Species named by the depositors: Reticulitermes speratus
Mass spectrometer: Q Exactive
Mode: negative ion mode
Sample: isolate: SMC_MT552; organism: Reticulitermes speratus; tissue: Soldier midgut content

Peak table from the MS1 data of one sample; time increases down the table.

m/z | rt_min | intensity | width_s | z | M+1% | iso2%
374.8952 | 39.33 | 1.3e4 | 209 | - | - | -
324.9426 | 39.36 | 2.0e4 | 43 | - | - | -
546.8400 | 39.42 | 3.6e4 | 250 | - | - | -
556.7967 | 39.42 | 1.4e4 | 51 | - | - | -
428.8385 | 39.44 | 2.4e4 | 13 | - | - | -
440.7916 | 39.44 | 1.3e4 | 79 | - | - | -
315.0500 | 39.49 | 1.4e4 | 47 | - | - | -
453.8210 | 39.49 | 1.3e4 | 27 | - | - | -
396.8899 | 39.52 | 1.9e4 | 73 | - | - | -
542.8224 | 39.52 | 1.3e4 | 154 | - | - | -
294.8850 | 39.55 | 1.7e4 | 61 | - | - | -
424.8175 | 39.55 | 1.4e4 | 58 | - | - | -
654.5781 | 39.61 | 2.0e4 | 13 | - | - | -
326.1877 | 39.61 | 1.5e4 | 18 | - | - | -
627.5599 | 39.64 | 1.9e4 | 15 | - | - | -
806.6069 | 39.74 | 2.2e4 | 13 | - | - | -
239.1286 | 39.74 | 1.3e4 | 39 | - | - | -
307.8560 | 39.76 | 2.4e4 | 33 | - | - | -
553.7416 | 39.76 | 2.4e4 | 17 | - | - | -
537.7672 | 39.76 | 1.7e4 | 17 | - | - | -
601.7948 | 39.76 | 1.7e4 | 134 | - | - | -
568.7712 | 39.76 | 1.6e4 | 11 | - | - | -
584.7452 | 39.76 | 1.4e4 | 13 | - | - | -
432.8198 | 39.76 | 1.3e4 | 17 | - | - | -
585.8201 | 39.80 | 1.7e4 | 100 | - | - | -
501.8589 | 39.80 | 1.4e4 | 234 | - | - | -
412.8643 | 39.83 | 2.8e4 | 221 | - | - | -
400.9087 | 39.86 | 2.9e4 | 276 | - | - | -
282.9064 | 39.86 | 1.6e4 | 176 | - | - | -
468.8234 | 39.89 | 1.9e4 | 75 | - | - | -
756.5916 | 39.92 | 2.1e4 | 11 | - | - | -
490.2860 | 39.92 | 1.5e4 | 17 | - | - | -
402.8344 | 39.92 | 1.4e4 | 140 | - | - | -
529.7997 | 39.95 | 2.7e4 | 22 | - | - | -
409.8674 | 39.99 | 2.7e4 | 203 | - | - | -
307.8973 | 40.11 | 1.4e4 | 65 | - | - | -
406.8537 | 40.11 | 1.3e4 | 49 | - | - | -
758.6074 | 40.14 | 1.7e4 | 15 | - | - | -
416.8829 | 40.21 | 3.7e4 | 394 | - | - | -
408.8948 | 40.21 | 1.4e4 | 19 | - | - | -
480.8516 | 40.24 | 1.3e4 | 54 | - | - | -
257.9543 | 40.31 | 1.7e4 | 60 | - | - | -
411.8818 | 40.31 | 1.6e4 | 148 | - | - | -
254.9055 | 40.39 | 2.2e4 | 107 | - | - | -
490.8134 | 40.51 | 1.5e4 | 42 | - | - | -
470.8214 | 40.51 | 1.3e4 | 34 | - | - | -
427.8557 | 40.54 | 1.9e4 | 29 | - | - | -
438.9178 | 40.54 | 1.8e4 | 77 | - | - | -
782.6068 | 40.56 | 2.2e4 | 8 | - | - | -
484.7973 | 40.56 | 1.3e4 | 143 | - | - | -
510.7998 | 40.62 | 1.4e4 | 26 | - | - | -
703.2622 | 40.64 | 1.4e4 | 156 | - | - | -
342.9472 | 40.64 | 1.3e4 | 173 | - | - | -
518.2357 | 40.67 | 3.3e4 | 8 | - | - | -
371.0036 | 40.67 | 3.2e4 | 7 | - | - | -
390.8708 | 40.67 | 3.2e4 | 10 | - | - | -
440.7918 | 40.67 | 3.0e4 | 10 | - | - | -
451.8671 | 40.67 | 2.9e4 | 7 | - | - | -
241.9460 | 40.67 | 2.7e4 | 7 | - | - | -
381.8590 | 40.67 | 2.6e4 | 13 | - | - | -
440.9240 | 40.67 | 2.6e4 | 17 | - | - | -
227.8938 | 40.67 | 2.2e4 | 8 | - | - | -
351.9415 | 40.67 | 2.1e4 | 20 | - | - | -
252.9162 | 40.67 | 2.1e4 | 10 | - | - | -
424.8175 | 40.67 | 1.9e4 | 17 | - | - | -
271.9215 | 40.67 | 1.9e4 | 18 | - | - | -
253.9188 | 40.67 | 1.9e4 | 12 | - | - | -
411.9528 | 40.67 | 1.9e4 | 12 | - | - | -
509.7991 | 40.67 | 1.7e4 | 10 | - | - | -
524.8851 | 40.67 | 1.5e4 | 13 | - | - | -
221.9463 | 40.67 | 1.4e4 | 12 | - | - | -
585.8189 | 40.67 | 1.4e4 | 44 | - | - | -
435.8932 | 40.67 | 1.4e4 | 12 | - | - | -
324.9983 | 40.67 | 1.3e4 | 36 | - | - | -
237.9301 | 40.67 | 1.3e4 | 9 | - | - | -
543.7996 | 40.76 | 1.5e4 | 51 | - | - | -
552.7845 | 40.76 | 1.4e4 | 38 | - | - | -
601.7939 | 40.76 | 1.4e4 | 81 | - | - | -
960.5718 | 40.87 | 2.3e4 | 12 | - | - | -
490.2855 | 40.87 | 1.4e4 | 18 | - | - | -
495.8436 | 40.87 | 1.4e4 | 293 | - | - | -
324.9341 | 40.94 | 1.5e4 | 261 | - | - | -
487.8103 | 41.02 | 1.9e4 | 202 | - | - | -
279.8566 | 41.05 | 2.5e4 | 507 | - | - | -
516.8174 | 41.22 | 2.6e4 | 155 | - | - | -
322.8939 | 41.22 | 1.4e4 | 76 | - | - | -
406.8537 | 41.24 | 1.3e4 | 44 | - | - | -
270.8910 | 41.30 | 2.0e4 | 22 | - | - | -
511.8178 | 41.30 | 1.3e4 | 36 | - | - | -
459.8391 | 41.33 | 2.5e4 | 261 | - | - | -
536.8107 | 41.33 | 1.4e4 | 61 | - | - | -
496.8255 | 41.39 | 1.7e4 | 44 | - | - | -
584.8046 | 41.44 | 2.0e4 | 15 | - | - | -
369.8699 | 41.44 | 1.6e4 | 42 | - | - | -
480.8519 | 41.52 | 1.3e4 | 35 | - | - | -
890.6258 | 41.61 | 1.8e4 | 11 | - | - | -
333.9390 | 41.65 | 1.3e4 | 56 | - | - | -
385.8950 | 41.68 | 1.4e4 | 20 | - | - | -
500.8440 | 41.70 | 3.3e4 | 438 | - | - | -
646.7759 | 41.75 | 1.5e4 | 83 | - | - | -
358.8508 | 41.83 | 1.5e4 | 27 | - | - | -
357.8541 | 41.96 | 1.8e4 | 87 | - | - | -
360.9749 | 41.99 | 1.4e4 | 29 | - | - | -
511.8177 | 42.07 | 1.3e4 | 58 | - | - | -
403.8486 | 42.10 | 3.6e4 | 790 | - | - | -
316.8755 | 42.10 | 1.9e4 | 118 | - | - | -
243.8797 | 42.10 | 1.5e4 | 125 | - | - | -
259.9336 | 42.13 | 2.0e4 | 30 | - | - | -
448.8306 | 42.24 | 2.3e4 | 231 | - | - | -
630.8019 | 42.26 | 1.9e4 | 44 | - | - | -
391.8517 | 42.29 | 3.0e4 | 645 | - | - | -
366.8674 | 42.29 | 1.3e4 | 239 | - | - | -
336.8586 | 42.37 | 2.9e4 | 8 | - | - | -
400.8365 | 42.37 | 2.2e4 | 175 | - | - | -
498.7838 | 42.37 | 1.9e4 | 30 | - | - | -
601.7942 | 42.40 | 1.3e4 | 42 | - | - | -
501.8591 | 42.40 | 1.3e4 | 74 | - | - | -
354.8409 | 42.59 | 1.7e4 | 37 | - | - | -
488.8078 | 42.69 | 3.9e4 | 7 | - | - | -
335.8618 | 42.69 | 2.7e4 | 8 | - | - | -
498.7833 | 42.69 | 2.7e4 | 8 | - | - | -
404.8469 | 42.69 | 2.2e4 | 8 | 1 | 35 | -
556.7964 | 42.69 | 2.0e4 | 11 | - | - | -
358.8511 | 42.69 | 1.9e4 | 10 | - | - | -
443.8300 | 42.69 | 1.8e4 | 19 | - | - | -
459.8049 | 42.69 | 1.6e4 | 8 | - | - | -
375.8435 | 42.69 | 1.6e4 | 14 | - | - | -
310.8574 | 42.69 | 1.4e4 | 26 | - | - | -
472.8349 | 42.72 | 3.8e4 | 14 | 1 | 46 | -
617.7679 | 42.72 | 1.4e4 | 34 | - | - | -
424.8173 | 42.77 | 1.6e4 | 32 | - | - | -
281.9246 | 42.80 | 1.3e4 | 44 | - | - | -
510.7997 | 42.91 | 1.4e4 | 23 | - | - | -
344.8770 | 43.15 | 2.4e4 | 155 | - | - | -
521.8103 | 43.18 | 1.5e4 | 25 | - | - | -
488.8084 | 43.26 | 3.0e4 | 11 | - | - | -
498.7838 | 43.26 | 2.5e4 | 7 | - | - | -
375.8436 | 43.26 | 1.4e4 | 14 | - | - | -
452.8506 | 43.26 | 1.3e4 | 9 | - | - | -
496.1568 | 43.47 | 1.5e4 | 55 | - | - | -
600.7787 | 43.52 | 1.3e4 | 16 | - | - | -
336.8584 | 43.60 | 3.1e4 | 8 | - | - | -
358.8511 | 43.60 | 2.0e4 | 9 | - | - | -
510.8000 | 43.60 | 1.4e4 | 81 | - | - | -
431.9960 | 43.79 | 1.4e4 | 64 | - | - | -
342.1173 | 43.87 | 1.7e4 | 40 | - | - | -
322.8934 | 43.87 | 1.6e4 | 8 | - | - | -
438.9172 | 44.04 | 1.3e4 | 15 | - | - | -
265.1480 | 44.17 | 1.3e4 | 42 | - | - | -
333.9391 | 44.19 | 1.3e4 | 92 | - | - | -
521.8096 | 44.22 | 1.3e4 | 11 | - | - | -
498.7836 | 44.24 | 3.6e4 | 11 | - | - | -
388.8748 | 44.24 | 3.0e4 | 59 | - | - | -
336.8584 | 44.24 | 3.0e4 | 10 | 1 | 30 | -
488.8082 | 44.24 | 2.7e4 | 10 | - | - | -
335.8619 | 44.24 | 2.4e4 | 10 | - | - | -
375.8435 | 44.24 | 1.8e4 | 45 | - | - | -
359.8690 | 44.24 | 1.3e4 | 16 | - | - | -
407.8255 | 44.33 | 1.8e4 | 224 | - | - | -
324.9340 | 44.36 | 1.3e4 | 91 | - | - | -
469.9663 | 44.42 | 1.8e4 | 90 | - | - | -
437.8574 | 44.42 | 1.6e4 | 19 | - | - | -
500.7841 | 44.46 | 2.0e4 | 18 | - | - | -
498.7836 | 44.49 | 3.1e4 | 8 | - | - | -
488.8085 | 44.49 | 2.1e4 | 9 | 1 | 37 | 65
443.8301 | 44.51 | 2.3e4 | 12 | - | - | -
274.8900 | 44.51 | 1.9e4 | 11 | - | - | -
358.8511 | 44.51 | 1.5e4 | 17 | - | - | -
432.8196 | 44.51 | 1.3e4 | 35 | - | - | -
698.9103 | 44.54 | 1.5e4 | 53 | - | - | -
327.8772 | 44.57 | 1.3e4 | 26 | - | - | -
501.8590 | 44.61 | 1.3e4 | 30 | - | - | -
270.8796 | 45.16 | 2.0e4 | 204 | - | - | -
500.7843 | 45.22 | 3.6e4 | 11 | - | - | -
498.7835 | 45.39 | 3.5e4 | 8 | - | - | -
335.8619 | 45.39 | 1.4e4 | 26 | - | - | -
520.7760 | 45.45 | 1.3e4 | 59 | - | - | -
488.8080 | 45.73 | 2.1e4 | 12 | - | - | -
380.8433 | 45.95 | 2.0e4 | 194 | - | - | -
325.8619 | 46.39 | 2.2e4 | 257 | - | - | -
539.7857 | 46.45 | 1.3e4 | 13 | - | - | -
409.0359 | 46.92 | 1.3e4 | 115 | - | - | -
336.8586 | 47.51 | 3.7e4 | 6 | 1 | 23 | -
488.8076 | 47.51 | 2.1e4 | 10 | - | - | -
452.2935 | 47.78 | 2.1e4 | 342 | - | - | -
225.9596 | 47.84 | 3.2e4 | 806 | - | - | -
348.9840 | 47.88 | 3.7e4 | 577 | - | - | -
358.8510 | 48.18 | 1.8e4 | 12 | - | - | -
340.8354 | 48.21 | 2.9e4 | 10 | - | - | -
488.8076 | 48.21 | 2.7e4 | 6 | - | - | -
274.8900 | 48.21 | 2.6e4 | 6 | - | - | -
335.8616 | 48.21 | 2.5e4 | 8 | - | - | -
504.7812 | 48.21 | 2.0e4 | 8 | - | - | -
404.8475 | 48.21 | 1.6e4 | 8 | - | - | -
253.9548 | 48.21 | 1.3e4 | 334 | - | - | -
490.8121 | 48.21 | 1.3e4 | 47 | - | - | -
487.9716 | 48.56 | 1.6e4 | 264 | - | - | -
475.9455 | 48.93 | 1.3e4 | 80 | - | - | -
340.8355 | 48.95 | 1.9e4 | 9 | - | - | -
349.8669 | 48.95 | 1.6e4 | 12 | - | - | -
698.9108 | 48.97 | 1.3e4 | 67 | - | - | -
256.8931 | 49.21 | 1.4e4 | 126 | - | - | -
305.8608 | 49.66 | 1.7e4 | 28 | - | - | -
358.8513 | 49.69 | 2.2e4 | 11 | - | - | -
503.9456 | 49.69 | 1.8e4 | 332 | - | - | -
335.8617 | 49.74 | 3.1e4 | 23 | - | - | -
420.9856 | 49.77 | 2.9e4 | 340 | - | - | -
459.8041 | 49.99 | 1.4e4 | 35 | - | - | -
453.7864 | 50.02 | 1.5e4 | 11 | - | - | -
521.7736 | 50.02 | 1.4e4 | 28 | - | - | -
482.7885 | 50.05 | 2.2e4 | 15 | - | - | -
340.8354 | 50.05 | 2.1e4 | 17 | - | - | -
350.9105 | 50.05 | 1.8e4 | 26 | - | - | -
399.8849 | 50.05 | 1.4e4 | 22 | - | - | -
433.9998 | 50.08 | 1.4e4 | 47 | - | - | -
401.9244 | 50.19 | 1.8e4 | 263 | - | - | -
455.7871 | 50.29 | 1.4e4 | 11 | - | - | -
532.2881 | 50.33 | 1.6e4 | 12 | - | - | -
229.9201 | 50.42 | 1.3e4 | 13 | - | - | -
482.7887 | 50.58 | 2.5e4 | 11 | - | - | -
504.7804 | 50.58 | 1.8e4 | 5 | - | - | -
324.8456 | 50.58 | 1.7e4 | 12 | - | - | -
340.2027 | 50.58 | 1.4e4 | 77 | - | - | -
520.7755 | 50.58 | 1.4e4 | 174 | - | - | -
278.9025 | 50.61 | 1.4e4 | 12 | - | - | -
453.9996 | 50.80 | 1.6e4 | 61 | - | - | -
231.0055 | 50.83 | 1.5e4 | 13 | - | - | -
411.9525 | 50.85 | 2.6e4 | 89 | - | - | -
553.8883 | 50.85 | 1.3e4 | 13 | - | - | -
482.7878 | 50.89 | 3.1e4 | 7 | - | - | -
340.8353 | 50.89 | 2.6e4 | 9 | - | - | -
350.9103 | 50.89 | 2.6e4 | 10 | - | - | -
453.7859 | 50.89 | 2.6e4 | 11 | - | - | -
488.8074 | 50.89 | 2.2e4 | 16 | - | - | -
566.7706 | 50.89 | 2.0e4 | 25 | - | - | -
504.7813 | 50.89 | 1.7e4 | 12 | - | - | -
326.8297 | 50.89 | 1.5e4 | 10 | - | - | -
470.9333 | 50.89 | 1.4e4 | 11 | - | - | -
486.7853 | 50.89 | 1.3e4 | 10 | - | - | -
481.7921 | 50.89 | 1.3e4 | 8 | - | - | -
499.7854 | 50.92 | 3.4e4 | 10 | - | - | -
305.8605 | 50.92 | 2.6e4 | 13 | - | - | -
582.7445 | 50.92 | 2.6e4 | 13 | - | - | -
484.7888 | 50.92 | 2.3e4 | 14 | - | - | -
494.7890 | 50.92 | 2.0e4 | 10 | - | - | -
537.7469 | 50.92 | 1.9e4 | 30 | - | - | -
334.8636 | 50.92 | 1.9e4 | 12 | - | - | -
381.8588 | 51.06 | 1.4e4 | 71 | - | - | -
271.0674 | 51.11 | 1.3e4 | 112 | - | - | -
521.7724 | 51.17 | 3.5e4 | 12 | - | - | -
488.8070 | 51.17 | 3.4e4 | 7 | - | - | -
274.8898 | 51.17 | 3.4e4 | 9 | - | - | -
297.8269 | 51.17 | 3.4e4 | 9 | - | - | -
504.7805 | 51.17 | 3.0e4 | 7 | - | - | -
472.8344 | 51.17 | 2.4e4 | 7 | - | - | -
399.8846 | 51.17 | 2.0e4 | 9 | - | - | -
509.2093 | 51.17 | 1.9e4 | 26 | - | - | -
459.8043 | 51.17 | 1.7e4 | 7 | - | - | -
559.8363 | 51.20 | 1.3e4 | 9 | - | - | -
475.9455 | 51.32 | 1.5e4 | 42 | - | - | -
331.9322 | 51.41 | 2.1e4 | 98 | - | - | -
340.8352 | 51.44 | 3.5e4 | 7 | - | - | -
340.8537 | 51.44 | 3.3e4 | 11 | - | - | -
484.7883 | 51.44 | 3.0e4 | 13 | - | - | -
611.7162 | 51.44 | 2.3e4 | 7 | - | - | -
404.8459 | 51.44 | 2.0e4 | 14 | - | - | -
321.9074 | 51.44 | 1.6e4 | 15 | - | - | -
428.8868 | 51.44 | 1.5e4 | 11 | - | - | -
420.8200 | 51.44 | 1.4e4 | 31 | - | - | -
433.9998 | 51.44 | 1.4e4 | 57 | - | - | -
391.8170 | 51.44 | 1.4e4 | 19 | - | - | -
455.7861 | 51.47 | 3.0e4 | 7 | - | - | -
382.8823 | 51.47 | 2.8e4 | 14 | - | - | -
373.9789 | 51.47 | 2.7e4 | 98 | - | - | -
502.7604 | 51.47 | 2.7e4 | 14 | - | - | -
385.8328 | 51.47 | 2.6e4 | 9 | - | - | -
426.8381 | 51.47 | 2.2e4 | 13 | - | - | -
424.9292 | 51.47 | 2.1e4 | 13 | - | - | -
469.9262 | 51.47 | 1.9e4 | 16 | - | - | -
553.8878 | 51.47 | 1.4e4 | 25 | - | - | -
554.0602 | 51.58 | 1.7e4 | 67 | - | - | -
343.0445 | 51.64 | 2.2e4 | 10 | - | - | -
356.8300 | 51.70 | 2.7e4 | 269 | - | - | -
275.9062 | 51.70 | 1.3e4 | 79 | - | - | -
375.8429 | 51.73 | 3.0e4 | 18 | - | - | -
326.8296 | 51.73 | 2.9e4 | 11 | - | - | -
321.9068 | 51.73 | 2.3e4 | 9 | - | - | -
399.8843 | 51.73 | 1.8e4 | 15 | - | - | -
488.7545 | 51.73 | 1.5e4 | 15 | - | - | -
459.8039 | 51.73 | 1.5e4 | 37 | - | - | -
340.8355 | 51.76 | 3.2e4 | 8 | - | - | -
340.8535 | 51.76 | 3.1e4 | 9 | - | - | -
537.7470 | 51.76 | 2.6e4 | 6 | - | - | -
340.8814 | 51.76 | 1.7e4 | 20 | - | - | -
539.7475 | 51.76 | 1.5e4 | 13 | - | - | -
588.0392 | 51.92 | 1.4e4 | 18 | - | - | -
334.8632 | 52.00 | 3.9e4 | 9 | - | - | -
484.7890 | 52.00 | 3.2e4 | 9 | - | - | -
340.8538 | 52.00 | 3.1e4 | 9 | - | - | -
488.8070 | 52.00 | 2.9e4 | 7 | - | - | -
521.7722 | 52.00 | 2.8e4 | 9 | - | - | -
340.8352 | 52.00 | 2.7e4 | 11 | - | - | -
385.8329 | 52.00 | 2.5e4 | 13 | - | - | -
441.9302 | 52.00 | 2.1e4 | 45 | - | - | -
382.8824 | 52.00 | 1.9e4 | 29 | - | - | -
386.8410 | 52.00 | 1.8e4 | 5 | - | - | -
544.8063 | 52.00 | 1.4e4 | 43 | - | - | -
482.8378 | 52.09 | 1.4e4 | 54 | - | - | -
652.3124 | 52.16 | 2.4e4 | 24 | - | - | -
340.2027 | 52.16 | 1.6e4 | 177 | - | - | -
340.8538 | 52.28 | 3.9e4 | 9 | - | - | -
326.8295 | 52.28 | 3.6e4 | 9 | - | - | -
537.7472 | 52.28 | 2.6e4 | 11 | - | - | -
340.8354 | 52.28 | 2.3e4 | 16 | - | - | -
470.9336 | 52.28 | 2.3e4 | 12 | - | - | -
428.8868 | 52.28 | 2.2e4 | 19 | - | - | -
386.8409 | 52.28 | 2.1e4 | 12 | - | - | -
391.8172 | 52.28 | 2.0e4 | 33 | - | - | -
611.7165 | 52.28 | 1.8e4 | 6 | - | - | -
404.8461 | 52.28 | 1.8e4 | 27 | - | - | -
340.8814 | 52.28 | 1.3e4 | 11 | - | - | -
452.7892 | 52.31 | 1.7e4 | 17 | - | - | -
308.8573 | 52.31 | 1.7e4 | 29 | - | - | -
504.7803 | 52.31 | 1.6e4 | 23 | - | - | -
325.9932 | 52.31 | 1.5e4 | 69 | - | - | -
457.7842 | 52.31 | 1.3e4 | 50 | - | - | -
278.9871 | 52.37 | 1.7e4 | 60 | - | - | -
410.9565 | 52.37 | 1.6e4 | 44 | - | - | -
357.8799 | 52.39 | 1.6e4 | 41 | - | - | -
434.8921 | 52.39 | 1.4e4 | 63 | - | - | -
368.0225 | 52.46 | 1.4e4 | 92 | - | - | -
728.6961 | 52.63 | 1.5e4 | 21 | - | - | -
257.9189 | 52.63 | 1.3e4 | 53 | - | - | -
515.7711 | 52.65 | 1.9e4 | 48 | - | - | -
503.9453 | 52.65 | 1.7e4 | 46 | - | - | -
374.9892 | 52.65 | 1.5e4 | 24 | - | - | -
253.1443 | 52.65 | 1.4e4 | 80 | - | - | -
362.9726 | 52.65 | 1.4e4 | 23 | - | - | -
631.8516 | 52.68 | 1.5e4 | 17 | - | - | -
290.8537 | 52.71 | 1.4e4 | 16 | - | - | -
430.8951 | 52.75 | 1.3e4 | 46 | - | - | -
326.8297 | 52.84 | 3.5e4 | 9 | - | - | -
395.9077 | 52.84 | 3.4e4 | 28 | - | - | -
488.8071 | 52.84 | 3.0e4 | 9 | - | - | -
544.8065 | 52.84 | 2.3e4 | 51 | - | - | -
382.8822 | 52.84 | 2.3e4 | 13 | - | - | -
424.9292 | 52.84 | 2.2e4 | 32 | - | - | -
404.8462 | 52.84 | 1.9e4 | 49 | - | - | -
488.7544 | 52.84 | 1.4e4 | 44 | - | - | -
410.9565 | 52.84 | 1.3e4 | 18 | - | - | -
350.9103 | 52.87 | 3.6e4 | 17 | - | - | -
521.7725 | 52.87 | 1.9e4 | 40 | - | - | -
504.7794 | 52.87 | 1.7e4 | 74 | - | - | -
611.7164 | 52.87 | 1.7e4 | 65 | - | - | -
340.8357 | 52.87 | 1.6e4 | 18 | - | - | -
588.0390 | 52.90 | 1.4e4 | 37 | - | - | -
344.8768 | 52.90 | 1.4e4 | 14 | - | - | -
326.8465 | 52.90 | 1.4e4 | 39 | - | - | -
399.9267 | 52.93 | 2.0e4 | 52 | - | - | -
498.1785 | 52.95 | 2.1e4 | 80 | - | - | -
642.2834 | 52.95 | 1.6e4 | 23 | - | - | -
464.0287 | 52.95 | 1.5e4 | 33 | - | - | -
397.9081 | 52.95 | 1.4e4 | 24 | - | - | -
617.7123 | 53.08 | 2.0e4 | 21 | - | - | -
434.8921 | 53.08 | 1.7e4 | 70 | - | - | -
515.7866 | 53.08 | 1.6e4 | 37 | - | - | -
553.8875 | 53.12 | 1.6e4 | 74 | - | - | -
584.7446 | 53.16 | 1.4e4 | 30 | - | - | -
431.9958 | 53.19 | 1.5e4 | 13 | - | - | -
343.0448 | 53.19 | 1.5e4 | 53 | - | - | -
502.0822 | 53.21 | 1.4e4 | 17 | - | - | -
466.8634 | 53.21 | 1.4e4 | 31 | - | - | -
401.9241 | 53.24 | 1.7e4 | 84 | - | - | -
621.7295 | 53.24 | 1.6e4 | 25 | - | - | -
321.9647 | 53.24 | 1.4e4 | 33 | - | - | -
333.9390 | 53.24 | 1.3e4 | 21 | - | - | -
613.7160 | 53.27 | 2.6e4 | 15 | - | - | -
351.8670 | 53.27 | 1.5e4 | 35 | - | - | -
376.9633 | 53.27 | 1.4e4 | 12 | - | - | -
642.2831 | 53.27 | 1.3e4 | 27 | - | - | -
410.9576 | 53.27 | 1.3e4 | 12 | - | - | -
510.2042 | 53.30 | 3.3e4 | 23 | - | - | -
600.9068 | 53.30 | 1.8e4 | 15 | - | - | -
475.1247 | 53.30 | 1.5e4 | 23 | - | - | -
278.9023 | 53.30 | 1.4e4 | 19 | - | - | -
488.7546 | 53.36 | 1.7e4 | 49 | - | - | -
343.0090 | 53.36 | 1.7e4 | 43 | - | - | -
545.9924 | 53.36 | 1.3e4 | 23 | - | - | -
482.8380 | 53.40 | 1.9e4 | 24 | - | - | -
551.7461 | 53.40 | 1.6e4 | 76 | - | - | -
330.9583 | 53.40 | 1.4e4 | 17 | - | - | -
511.8399 | 53.40 | 1.3e4 | 14 | - | - | -
274.8587 | 53.43 | 1.8e4 | 23 | - | - | -
468.0147 | 53.46 | 1.8e4 | 84 | - | - | -
520.7751 | 53.46 | 1.4e4 | 51 | - | - | -
506.0764 | 53.50 | 1.6e4 | 142 | - | - | -
464.0280 | 53.50 | 1.5e4 | 43 | - | - | -
662.7121 | 53.57 | 1.6e4 | 75 | - | - | -
584.7442 | 53.59 | 1.7e4 | 12 | - | - | -
431.9956 | 53.59 | 1.5e4 | 26 | - | - | -
